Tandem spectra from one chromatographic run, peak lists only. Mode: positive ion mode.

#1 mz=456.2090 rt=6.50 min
99.1145 (8), 112.0258 (8), 177.0995 (7), 212.9002 (8), 222.9747 (10), 236.8614 (7), 236.9942 (7), 289.1600 (7), 295.1071 (7), 297.0539 (10), 331.3418 (7), 333.0560 (9), 359.8658 (7), 360.3608 (8), 379.1533 (10), 397.1640 (11), 398.1796 (9), 400.8356 (10), 402.9692 (10), 411.1547 (7), 415.1772 (30), 416.0027 (8), 416.1860 (13), 433.1906 (100), 434.1989 (17), 434.3959 (11), 435.1866 (22), 436.1868 (16), 437.1796 (8), 438.1891 (8), 448.8578 (7), 450.2107 (7), 450.4731 (13), 451.2044 (75), 452.2118 (17), 456.2145 (52)

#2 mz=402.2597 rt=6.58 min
161.1336 (16), 199.0810 (12), 207.0477 (15), 243.1930 (11), 247.1192 (18), 253.2231 (11), 284.8885 (12), 297.2947 (13), 304.1105 (26), 308.9025 (14), 314.8460 (9), 317.2071 (8), 332.8506 (23), 333.0876 (12), 341.2664 (10), 350.8647 (20), 354.8607 (13), 357.2292 (13), 361.0394 (18), 361.2262 (12), 365.1463 (12), 373.1577 (14), 373.8141 (10), 377.2243 (11), 379.1917 (17), 385.3945 (11), 386.1854 (35), 386.2271 (11), 386.8920 (13), 389.0135 (20), 392.0292 (29), 399.7477 (30), 400.7479 (15), 402.2589 (100)

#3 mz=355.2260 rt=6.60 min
105.0772 (58), 151.1133 (42), 176.0721 (46), 187.1496 (63), 207.0578 (64), 209.0527 (58), 227.1040 (100), 233.0719 (49), 243.2097 (41), 245.0701 (56), 249.1172 (64), 262.9103 (23), 265.3316 (26), 270.1392 (72), 273.8799 (53), 277.0691 (23), 280.1920 (63), 287.1865 (38), 290.8934 (73), 295.0986 (43), 297.9594 (52), 306.9140 (84), 308.9232 (39), 310.9081 (42), 311.1935 (89), 312.8624 (49), 320.8495 (64), 325.3395 (48), 327.1908 (63), 329.1929 (36), 331.1931 (56), 333.2060 (100), 333.7142 (73), 334.2017 (50), 339.2182 (60), 345.6773 (28)

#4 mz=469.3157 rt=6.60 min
117.0928 (7), 131.0686 (9), 136.0844 (7), 162.9988 (6), 175.1440 (10), 195.1465 (8), 215.0591 (10), 232.1172 (7), 233.0690 (7), 239.2259 (8), 259.0765 (7), 260.2623 (7), 267.2024 (12), 275.1335 (8), 278.0100 (7), 278.0976 (6), 283.1749 (7), 295.0904 (7), 314.1099 (11), 333.1789 (6), 345.3724 (6), 353.2521 (8), 360.8807 (7), 373.4439 (6), 402.3274 (6), 415.9749 (15), 420.4539 (9), 421.5078 (6), 431.0082 (8), 433.1923 (11), 438.2516 (6), 449.1859 (7), 453.1943 (6), 453.2344 (8), 467.2372 (13), 469.3163 (100)

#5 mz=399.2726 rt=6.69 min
172.9666 (3), 180.0429 (1), 191.9765 (5), 243.9452 (3), 248.9823 (3), 257.7674 (1), 281.1767 (1), 310.9048 (3), 317.1960 (4), 319.1628 (2), 320.8798 (6), 322.0422 (4), 324.3307 (3), 326.6530 (4), 329.0565 (2), 335.1958 (2), 336.2322 (2), 360.3637 (3), 368.0451 (3), 397.0359 (3), 397.2090 (2), 397.2462 (3), 397.3279 (1), 399.2704 (100)

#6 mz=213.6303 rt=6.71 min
81.0678 (23), 94.0196 (35), 95.0877 (19), 98.1074 (19), 119.0062 (33), 121.0958 (19), 131.0017 (57), 148.9002 (21), 148.9930 (19), 149.0116 (50), 164.9836 (20), 167.0214 (57), 169.1568 (12), 174.0602 (19), 177.0949 (29), 193.0237 (17), 193.1143 (31), 193.9408 (23), 194.9970 (22), 196.7778 (26), 197.0252 (5), 202.1213 (100), 210.0597 (20), 212.0067 (9)

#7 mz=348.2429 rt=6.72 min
97.0980 (16), 134.9938 (14), 167.0229 (30), 193.1158 (23), 194.9078 (21), 195.0131 (20), 223.0463 (46), 230.1525 (25), 233.0664 (26), 237.2219 (19), 261.1256 (7), 275.1724 (22), 281.8965 (20), 290.8906 (18), 293.1756 (15), 294.1633 (23), 302.8937 (27), 303.2409 (20), 311.1905 (38), 312.1947 (71), 312.2675 (23), 320.9021 (16), 323.6794 (20), 329.2000 (33), 329.2462 (10), 329.2727 (9), 330.3816 (11), 330.8401 (18), 332.1980 (25), 340.3978 (23), 346.2783 (25), 348.2431 (100)

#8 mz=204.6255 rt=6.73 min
79.0551 (21), 83.0879 (28), 95.0855 (17), 97.1054 (24), 109.8890 (11), 111.0817 (20), 113.0075 (12), 115.9996 (16), 121.0986 (37), 130.9999 (59), 135.1123 (19), 149.0125 (66), 149.0591 (27), 167.0217 (100), 168.0287 (24), 185.0307 (9), 187.2425 (20), 193.1149 (69), 202.1162 (47)

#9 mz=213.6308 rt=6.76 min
81.0694 (15), 98.0954 (8), 98.9889 (16), 100.9929 (33), 121.0983 (17), 122.1038 (20), 124.8732 (4), 125.0952 (15), 130.9866 (16), 131.0029 (24), 149.0124 (46), 149.1306 (33), 150.0149 (16), 164.1542 (16), 167.0192 (46), 168.0913 (24), 169.0298 (12), 169.1640 (11), 172.0324 (11), 177.1630 (18), 184.1080 (19), 193.1189 (100), 194.9857 (14), 202.1222 (29), 203.1346 (19), 206.2391 (10), 211.1302 (47)

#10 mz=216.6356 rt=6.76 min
96.1022 (39), 97.0993 (60), 115.1129 (44), 133.0367 (11), 135.1176 (29), 151.1460 (75), 153.0094 (56), 156.1408 (46), 167.0214 (100), 194.1186 (38), 196.1191 (56), 204.1321 (59), 205.1245 (74), 215.1263 (47)

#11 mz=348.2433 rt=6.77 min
95.0879 (2), 97.0998 (2), 121.0340 (2), 131.0016 (2), 135.1161 (3), 149.0143 (4), 167.0217 (2), 219.2160 (2), 220.2103 (2), 223.0508 (7), 230.1330 (10), 237.2240 (6), 238.2263 (2), 239.1541 (1), 242.9021 (2), 245.0599 (2), 245.0994 (1), 261.1555 (2), 262.0392 (2), 269.8505 (2), 293.1778 (11), 294.1833 (2), 296.1680 (2), 299.0695 (2), 311.1898 (19), 311.2531 (5), 312.1910 (7), 313.2910 (2), 329.2009 (13), 329.2613 (2), 330.2110 (2), 330.2752 (3), 331.8805 (2), 332.8877 (1), 338.9057 (1), 348.2420 (100)

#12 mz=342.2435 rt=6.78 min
121.1095 (2), 123.0507 (6), 123.1139 (4), 127.1118 (6), 131.0007 (14), 135.1139 (4), 149.0122 (10), 157.9262 (6), 160.0550 (5), 211.0992 (6), 219.2119 (5), 224.0507 (10), 224.1335 (8), 249.2238 (6), 281.1666 (5), 287.0860 (7), 287.1667 (5), 293.1753 (9), 294.1778 (5), 295.1716 (5), 296.2083 (2), 297.1697 (3), 300.1999 (3), 311.1885 (49), 312.1915 (7), 313.2281 (4), 314.2941 (3), 315.1493 (5), 317.2048 (19), 318.3740 (5), 329.2005 (15), 332.1998 (6), 333.1854 (5), 340.2617 (8), 340.3932 (10), 342.2404 (100)

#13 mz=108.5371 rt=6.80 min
79.0182 (38), 88.0245 (41), 89.9609 (28), 97.0288 (100)

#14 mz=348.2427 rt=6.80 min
153.0893 (51), 185.1415 (63), 223.0504 (44), 245.1091 (39), 252.0890 (56), 270.9142 (34), 275.0199 (14), 278.8775 (73), 301.1900 (19), 308.8964 (26), 311.1338 (44), 311.1907 (98), 327.1574 (51), 329.1896 (62), 330.4098 (100), 331.2672 (36), 331.9247 (49), 334.1685 (47), 335.7552 (68), 346.1936 (61)

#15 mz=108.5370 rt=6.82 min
81.5207 (29), 88.0225 (15), 90.5254 (28), 90.5583 (3), 90.7579 (2), 97.0267 (16), 97.2861 (6), 97.5271 (14), 98.0310 (7), 98.3560 (7), 98.5129 (17), 99.5305 (100), 99.5629 (14), 99.6341 (4), 108.5362 (32)

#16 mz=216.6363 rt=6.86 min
120.0482 (9), 123.1121 (54), 130.9994 (39), 134.9953 (44), 139.1484 (40), 149.0147 (74), 167.0243 (60), 185.0317 (63), 185.8672 (11), 187.1171 (53), 196.1209 (79), 205.1191 (100), 214.9892 (32)

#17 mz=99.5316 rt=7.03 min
88.0235 (100), 88.0965 (13), 90.0236 (37), 97.0294 (65)

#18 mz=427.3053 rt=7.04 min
89.0622 (5), 133.0854 (4), 139.1478 (4), 151.0958 (13), 177.1117 (6), 177.1622 (3), 244.1075 (5), 269.1375 (3), 271.2444 (5), 284.1793 (4), 307.1931 (11), 312.3691 (5), 324.3267 (3), 325.2063 (20), 343.2150 (12), 343.2627 (4), 347.1526 (3), 347.3162 (20), 349.3983 (5), 366.8667 (4), 368.8780 (6), 375.1344 (4), 378.8500 (2), 381.2350 (16), 382.3113 (6), 383.3346 (1), 386.6948 (5), 386.8893 (3), 393.2352 (4), 399.2332 (4), 405.2348 (3), 417.0789 (6), 423.5033 (7), 427.3026 (100)

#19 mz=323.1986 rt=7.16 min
99.0430 (3), 140.1150 (3), 152.0590 (7), 174.0747 (10), 189.0446 (11), 190.0460 (6), 196.0869 (5), 198.1538 (1), 201.1159 (1), 205.0919 (16), 207.1113 (5), 215.0619 (3), 219.0622 (4), 220.1432 (6), 226.9618 (3), 234.8937 (4), 249.9372 (5), 251.0901 (4), 253.0905 (3), 259.0793 (2), 277.0976 (11), 281.1833 (4), 281.2455 (9), 292.8312 (3), 293.0567 (4), 294.9270 (4), 295.1078 (4), 305.1802 (7), 311.1833 (5), 321.1272 (7), 323.1989 (100)

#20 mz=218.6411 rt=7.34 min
81.0674 (16), 91.0513 (10), 100.9874 (21), 113.1004 (20), 115.0241 (15), 121.1017 (22), 123.1148 (15), 131.0011 (54), 149.0135 (76), 149.1346 (25), 157.0756 (29), 167.0208 (77), 185.0312 (34), 207.1329 (100), 216.1317 (24), 217.1045 (42)

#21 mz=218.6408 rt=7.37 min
95.0844 (20), 97.0991 (30), 98.0677 (5), 100.9968 (19), 112.9850 (8), 113.0937 (13), 119.0023 (5), 121.0977 (23), 122.0957 (11), 126.9454 (3), 127.1177 (12), 129.1215 (10), 131.0028 (26), 137.0145 (11), 148.9883 (5), 149.0120 (100), 153.0114 (11), 153.1276 (14), 156.0512 (11), 167.0237 (61), 169.0189 (12), 173.9282 (19), 183.0331 (13), 185.9533 (15), 198.1433 (19), 201.9252 (21), 207.1334 (26), 212.1420 (19), 216.2158 (5), 217.1060 (15)

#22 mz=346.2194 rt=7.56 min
139.0503 (2), 174.0698 (18), 218.0987 (14), 219.1027 (11), 219.8481 (4), 227.1064 (19), 233.0700 (12), 249.0694 (10), 253.0815 (18), 270.2507 (8), 283.2680 (35), 302.1894 (11), 321.1180 (10), 325.2417 (9), 346.2232 (100)

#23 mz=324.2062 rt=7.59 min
146.0554 (14), 148.0569 (13), 161.0623 (23), 162.0933 (3), 189.0379 (20), 191.0756 (25), 205.0882 (56), 206.0985 (21), 207.0590 (18), 208.2456 (5), 233.0683 (25), 239.8703 (15), 251.0778 (47), 259.0923 (22), 272.9060 (14), 277.0918 (11), 279.0980 (14), 283.2606 (60), 283.9954 (3), 289.1426 (8), 294.2424 (4), 302.2121 (16), 303.1115 (13), 308.1953 (14), 313.2084 (14), 321.1537 (14), 324.2047 (100)

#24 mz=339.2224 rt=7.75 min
153.1603 (15), 175.0792 (35), 227.0403 (21), 309.2108 (24), 321.2156 (100), 322.2116 (22), 337.0801 (32), 337.1205 (22)

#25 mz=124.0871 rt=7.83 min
123.0913 (15), 123.1657 (4), 124.0363 (27), 124.0864 (100)

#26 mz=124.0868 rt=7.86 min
123.0944 (21), 124.0378 (19), 124.0868 (100)

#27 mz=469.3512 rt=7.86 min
97.1005 (11), 151.1165 (8), 183.1198 (9), 200.1507 (7), 212.1689 (7), 270.2006 (8), 279.2526 (2), 283.0284 (7), 288.7200 (11), 327.2154 (6), 339.3011 (9), 341.1703 (8), 341.2994 (7), 360.2953 (2), 390.3183 (8), 394.8192 (7), 406.4846 (4), 407.3177 (13), 435.1236 (4), 443.7813 (7), 444.2897 (11), 447.3521 (9), 447.8467 (4), 451.3452 (8), 452.3337 (4), 467.2681 (6), 467.3524 (2), 467.8403 (5), 469.3517 (100)

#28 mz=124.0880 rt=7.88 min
123.0900 (16), 124.0603 (12), 124.0872 (100)

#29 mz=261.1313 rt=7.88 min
154.0548 (11), 168.0747 (7), 242.9404 (12), 261.1330 (100)

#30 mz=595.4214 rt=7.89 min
260.2576 (3), 261.1712 (4), 287.1526 (3), 297.2856 (11), 298.2884 (2), 311.2955 (14), 425.7999 (2), 430.0441 (2), 432.2672 (4), 468.9166 (4), 475.2756 (3), 526.2502 (2), 531.8723 (3), 551.4513 (1), 559.5051 (3), 566.3779 (2), 576.4047 (2), 579.4484 (9), 580.4473 (2), 584.2877 (1), 593.0443 (3), 593.4390 (2), 593.7053 (1), 595.4191 (100)

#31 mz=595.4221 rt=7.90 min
133.0835 (2), 141.0613 (3), 175.0983 (3), 177.1073 (4), 178.1254 (4), 189.1071 (1), 254.1423 (3), 269.1128 (2), 269.2517 (1), 295.1862 (2), 297.2728 (2), 311.2917 (8), 313.3118 (3), 318.1769 (1), 358.2506 (3), 375.1570 (2), 407.3503 (2), 441.8809 (2), 526.2921 (3), 528.8020 (2), 551.3068 (1), 577.4278 (2), 579.4579 (12), 580.3174 (3), 580.4849 (2), 589.7544 (1), 592.4658 (2), 592.9425 (4), 593.8610 (4), 595.4171 (100)

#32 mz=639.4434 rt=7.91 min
107.0845 (8), 117.0911 (9), 129.0905 (6), 133.0861 (8), 163.0413 (7), 189.1038 (11), 195.1704 (6), 233.1789 (3), 259.2084 (3), 265.1210 (4), 309.2863 (5), 311.2969 (20), 312.2971 (3), 331.1688 (5), 354.2402 (5), 360.8851 (7), 367.1193 (9), 371.2280 (3), 382.2179 (7), 397.2737 (5), 416.2685 (4), 420.8236 (6), 482.7379 (5), 494.2768 (5), 498.8042 (6), 542.2491 (8), 542.7984 (7), 574.7916 (5), 576.4064 (5), 592.7419 (4), 598.0639 (4), 619.7246 (4), 619.9017 (7), 623.4880 (5), 637.3325 (4), 639.4409 (100)

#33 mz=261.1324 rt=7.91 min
192.0555 (2), 220.9023 (2), 248.9251 (14), 256.9305 (7), 259.2076 (4), 261.1313 (100)

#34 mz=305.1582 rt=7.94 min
99.1184 (9), 118.0527 (2), 136.9743 (9), 161.0655 (15), 165.0611 (10), 238.1559 (9), 280.9467 (4), 281.8254 (2), 303.1557 (13), 305.1564 (100)

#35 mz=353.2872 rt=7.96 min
93.0360 (100), 147.1012 (62), 149.0897 (55), 165.1569 (65), 216.9247 (34), 217.9872 (10), 257.9558 (17), 324.3918 (63), 329.8936 (68), 331.3057 (62), 331.9063 (34), 351.2491 (39)

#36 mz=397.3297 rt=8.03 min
184.8942 (11), 265.2480 (2), 296.2865 (6), 306.2783 (8), 318.3872 (10), 318.8980 (13), 349.3174 (9), 353.1753 (3), 353.2424 (7), 393.4068 (5), 397.3286 (100)

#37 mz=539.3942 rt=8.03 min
264.2655 (80), 373.7251 (62), 380.8519 (83), 385.8290 (100), 392.2591 (91), 424.7493 (64), 433.3484 (53), 457.3438 (71), 527.4197 (35), 537.3558 (88)

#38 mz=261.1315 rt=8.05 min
144.0846 (3), 166.0620 (17), 202.8854 (9), 238.9525 (15), 253.0716 (3), 261.1315 (100)

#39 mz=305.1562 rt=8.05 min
218.8924 (12), 264.8988 (17), 269.1723 (18), 305.1536 (100)

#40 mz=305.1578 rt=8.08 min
155.9587 (3), 238.9048 (8), 258.8893 (9), 260.8901 (4), 271.9099 (6), 299.9244 (3), 305.1580 (100)

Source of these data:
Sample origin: Homo sapiens
Acquired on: maXis
Run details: material: facial skin swab; extract: ethanol-water 1:1; clinical group: healthy; method: C18 reverse phase, ESI positive, maXis
Data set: Shiseido skin samples
